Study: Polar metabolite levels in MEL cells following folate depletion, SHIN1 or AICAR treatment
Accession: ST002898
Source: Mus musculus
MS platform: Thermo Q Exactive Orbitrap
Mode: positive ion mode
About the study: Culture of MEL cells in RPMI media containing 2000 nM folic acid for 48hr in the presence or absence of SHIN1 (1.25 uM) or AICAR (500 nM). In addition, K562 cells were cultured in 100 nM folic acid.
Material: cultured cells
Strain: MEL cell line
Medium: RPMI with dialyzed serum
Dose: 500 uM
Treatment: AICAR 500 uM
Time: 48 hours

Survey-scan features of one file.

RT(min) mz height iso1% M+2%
1.74 753.525 7.3e5 - -
1.74 86.728 5.6e5 - -
1.74 84.061 5.2e5 - -
1.74 504.321 4.6e5 13 -
1.74 714.543 4.3e5 - -
1.74 86.950 4.3e5 - -
1.74 512.416 3.7e5 - -
1.74 89.617 3.7e5 - -
1.74 419.373 3.3e5 - -
1.74 488.325 2.9e5 - -
1.74 463.131 2.7e5 14 13
1.74 518.369 2.5e5 - -
1.77 820.621 2.4e6 - -
1.77 184.073 2.1e6 - -
1.77 728.522 2.1e6 63 -
1.77 716.559 2.0e6 54 -
1.77 794.567 2.0e6 - -
1.77 716.523 2.0e6 56 -
1.77 776.583 1.9e6 60 -
1.77 676.491 1.7e6 - -
1.77 690.542 1.6e6 - -
1.77 84.396 1.6e6 - -
1.77 798.599 1.5e6 54 -
1.77 726.542 1.5e6 - -
1.77 87.511 1.4e6 - -
1.77 87.176 1.3e6 - -
1.77 801.620 1.2e6 - -
1.77 791.538 1.2e6 - -
1.77 89.842 1.0e6 - -
1.77 838.628 9.7e5 - -
1.77 78.280 9.3e5 - -
1.77 84.395 9.1e5 - -
1.77 81.504 9.0e5 - -
1.77 86.952 8.6e5 - -
1.77 81.170 8.3e5 - -
1.77 753.561 7.8e5 - -
1.77 798.563 7.3e5 - -
1.77 563.069 7.3e5 - -
1.77 460.294 6.9e5 11 -
1.77 87.287 6.8e5 - -
